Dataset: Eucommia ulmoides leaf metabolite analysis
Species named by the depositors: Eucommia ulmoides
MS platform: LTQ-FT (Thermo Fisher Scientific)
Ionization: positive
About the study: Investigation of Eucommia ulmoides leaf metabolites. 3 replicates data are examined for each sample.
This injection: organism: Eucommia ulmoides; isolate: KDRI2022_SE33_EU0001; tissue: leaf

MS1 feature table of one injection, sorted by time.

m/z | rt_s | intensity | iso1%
1080.358 | 868 | 1.4e4 | 140
346.150 | 870 | 1.9e4 | -
657.254 | 872 | 3.6e4 | -
693.289 | 872 | 2.2e4 | 24
329.116 | 872 | 2.1e4 | 23
459.160 | 872 | 2.1e4 | 28
805.293 | 872 | 1.3e4 | -
473.166 | 874 | 5.6e4 | -
477.161 | 874 | 4.8e4 | -
311.106 | 874 | 3.1e4 | -
491.176 | 874 | 2.8e4 | -
459.151 | 874 | 2.7e4 | 36
1021.377 | 874 | 2.3e4 | -
330.127 | 874 | 2.2e4 | -
495.187 | 874 | 1.9e4 | -
293.102 | 874 | 1.7e4 | -
337.623 | 874 | 1.3e4 | -
675.238 | 876 | 2.6e4 | -
639.201 | 876 | 2.6e4 | 28
311.110 | 876 | 2.2e4 | -
329.116 | 878 | 2.4e4 | 20
329.120 | 878 | 2.2e4 | -
370.110 | 878 | 1.9e4 | -
621.192 | 878 | 1.7e4 | 29
622.222 | 880 | 4.9e4 | -
315.123 | 880 | 2.7e4 | -
639.217 | 880 | 1.2e4 | -
613.271 | 882 | 2.2e4 | -
1003.367 | 882 | 1.9e4 | -
455.155 | 882 | 1.6e4 | -
641.235 | 882 | 1.2e4 | -
300.165 | 884 | 5.3e4 | -
603.289 | 884 | 4.2e4 | -
366.107 | 884 | 2.8e4 | -
692.265 | 884 | 1.3e4 | -
716.234 | 886 | 3.9e4 | -
305.114 | 886 | 3.2e4 | -
1231.927 | 886 | 3.2e4 | -
711.256 | 886 | 2.6e4 | 48
885.280 | 886 | 1.7e4 | -
885.246 | 886 | 1.5e4 | 77
715.260 | 888 | 6.5e4 | 26
1058.363 | 888 | 5.8e4 | 96
710.305 | 888 | 3.9e4 | -
1080.358 | 888 | 2.8e4 | 109
1232.429 | 888 | 2.3e4 | -
1061.370 | 888 | 2.0e4 | -
737.227 | 888 | 1.6e4 | -
712.200 | 888 | 1.5e4 | 77
364.145 | 888 | 1.3e4 | -
364.169 | 888 | 1.3e4 | -
715.275 | 888 | 1.2e4 | -
561.166 | 891 | 5.4e4 | 46
907.293 | 891 | 5.4e4 | 90
734.230 | 891 | 5.0e4 | 60
539.295 | 891 | 3.1e4 | -
377.042 | 891 | 2.5e4 | -
521.166 | 891 | 2.0e4 | -
737.215 | 891 | 2.0e4 | 29
300.159 | 891 | 1.7e4 | -
756.225 | 893 | 4.1e4 | 79
759.194 | 893 | 3.0e4 | 42
929.791 | 893 | 2.9e4 | -
754.240 | 893 | 2.7e4 | 43
754.264 | 893 | 2.3e4 | 32
701.230 | 895 | 5.6e4 | 28
583.160 | 895 | 4.9e4 | 16
719.240 | 895 | 3.5e4 | 45
951.283 | 895 | 2.9e4 | -
388.102 | 895 | 2.7e4 | -
759.219 | 895 | 2.6e4 | -
355.103 | 895 | 2.0e4 | -
1149.350 | 895 | 1.8e4 | 43
951.784 | 895 | 1.6e4 | -
1144.395 | 895 | 1.5e4 | -
737.237 | 895 | 1.5e4 | -
235.181 | 896 | 6.6e4 | 14
309.998 | 896 | 4.5e4 | -
778.220 | 896 | 3.6e4 | 94
408.146 | 896 | 3.3e4 | -
235.177 | 896 | 3.2e4 | 11
235.178 | 896 | 2.6e4 | 14
781.200 | 898 | 5.9e4 | 37
413.094 | 898 | 5.7e4 | 13
803.180 | 898 | 5.6e4 | 25
798.225 | 898 | 5.4e4 | 36
408.139 | 898 | 5.1e4 | 13
308.001 | 898 | 5.0e4 | -
1193.340 | 898 | 4.8e4 | 52
781.227 | 898 | 4.6e4 | 42
995.273 | 898 | 4.5e4 | 97
1188.384 | 898 | 4.5e4 | 54
413.101 | 898 | 4.4e4 | 13
803.207 | 898 | 4.3e4 | 31
798.252 | 898 | 4.2e4 | 43
657.261 | 898 | 4.0e4 | 36
373.103 | 898 | 3.6e4 | 18
1190.331 | 898 | 3.3e4 | 115
380.032 | 898 | 3.3e4 | -
1171.358 | 898 | 3.2e4 | 72
